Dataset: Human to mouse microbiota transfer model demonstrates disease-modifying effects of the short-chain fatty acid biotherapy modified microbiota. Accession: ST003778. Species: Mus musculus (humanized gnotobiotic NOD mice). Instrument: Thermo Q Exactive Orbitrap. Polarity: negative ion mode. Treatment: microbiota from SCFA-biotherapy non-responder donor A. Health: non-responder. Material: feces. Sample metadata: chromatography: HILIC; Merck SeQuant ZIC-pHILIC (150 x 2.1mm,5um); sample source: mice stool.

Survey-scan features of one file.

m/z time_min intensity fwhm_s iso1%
129.056 7.88 2.0e6 25 -
218.013 7.88 6.9e5 12 -
206.075 7.88 4.2e5 7 -
251.102 7.90 9.6e5 18 -
203.035 7.90 5.7e5 14 -
194.082 7.90 5.4e5 32 -
462.111 7.90 4.7e5 23 -
228.033 7.90 4.7e5 13 -
219.079 7.90 4.7e5 46 -
318.110 7.91 9.5e5 20 -
280.236 7.91 8.1e5 147 -
234.088 7.91 5.4e5 21 -
296.077 7.91 4.7e5 9 -
269.036 7.91 4.2e5 10 -
246.044 7.91 3.6e5 9 -
270.048 7.91 3.2e5 7 -
304.101 7.91 2.9e5 7 -
165.033 7.93 8.5e5 7 -
188.035 7.93 5.8e5 20 -
134.047 7.93 5.6e5 12 -
267.146 7.93 5.4e5 16 -
282.252 7.93 5.3e5 63 -
165.074 7.93 4.9e5 7 -
358.198 7.93 4.7e5 4 -
201.022 7.93 3.7e5 9 -
272.061 7.93 3.0e5 9 -
211.072 7.94 1.4e6 24 -
554.139 7.94 6.4e5 15 -
151.007 7.94 5.5e5 7 -
187.038 7.94 5.0e5 8 -
450.139 7.94 3.6e5 6 -
461.108 7.96 1.9e6 24 -
271.072 7.96 7.7e5 11 -
314.137 7.96 6.8e5 22 -
227.202 7.96 6.8e5 30 -
386.145 7.96 5.2e5 17 -
269.098 7.96 4.6e5 8 -
291.049 7.96 4.5e5 23 -
373.111 7.96 3.9e5 5 -
439.268 7.96 3.2e5 5 -
188.093 7.97 1.7e6 41 -
240.060 7.97 1.4e6 15 -
349.152 7.97 1.3e6 18 -
453.101 7.97 8.0e5 16 -
333.119 7.97 6.0e5 13 -
321.062 7.97 5.1e5 20 -
324.127 7.97 4.0e5 5 -
353.050 7.97 3.8e5 9 -
283.095 7.97 3.4e5 10 -
359.146 7.97 3.3e5 11 -
181.017 7.99 2.2e6 14 -
199.072 7.99 1.1e6 48 -
125.900 7.99 9.4e5 147 -
359.115 7.99 7.5e5 8 -
163.040 7.99 5.6e5 15 -
633.795 7.99 5.2e5 25 -
218.075 7.99 5.1e5 14 -
253.108 7.99 5.0e5 14 -
335.124 7.99 4.5e5 6 -
292.050 7.99 4.0e5 15 -
344.134 7.99 3.9e5 6 -
229.035 7.99 3.7e5 11 -
332.062 7.99 3.3e5 8 -
271.094 7.99 3.2e5 6 -
183.030 8.00 1.4e6 32 -
221.012 8.00 6.8e5 14 -
289.566 8.00 5.3e5 5 -
262.085 8.00 4.0e5 18 -
375.178 8.00 3.9e5 11 -
273.038 8.00 3.5e5 8 -
177.040 8.02 5.9e5 28 -
598.149 8.02 5.8e5 53 -
324.080 8.02 5.1e5 17 -
227.076 8.02 4.0e5 12 -
333.191 8.02 3.1e5 6 -
238.035 8.03 1.3e6 14 -
288.156 8.03 7.4e5 34 -
139.004 8.03 7.0e5 37 -
266.090 8.03 6.6e5 15 -
347.146 8.03 5.0e5 40 -
312.157 8.03 4.3e5 16 -
358.198 8.03 4.2e5 13 -
278.067 8.03 4.0e5 15 -
287.040 8.03 3.5e5 13 -
467.118 8.03 3.4e5 7 -
243.098 8.03 3.3e5 13 -
201.087 8.03 3.0e5 10 -
190.033 8.05 1.3e6 13 -
595.130 8.05 7.8e5 18 -
190.073 8.05 7.2e5 14 -
297.563 8.05 5.4e5 16 -
267.099 8.05 5.3e5 34 -
307.104 8.05 4.5e5 19 -
191.036 8.05 4.0e5 6 -
263.023 8.05 3.3e5 14 -
361.130 8.06 7.7e5 19 -
152.986 8.06 6.5e5 10 -
193.098 8.06 5.6e5 16 -
326.088 8.06 5.0e5 23 -
117.019 8.06 4.1e5 14 -
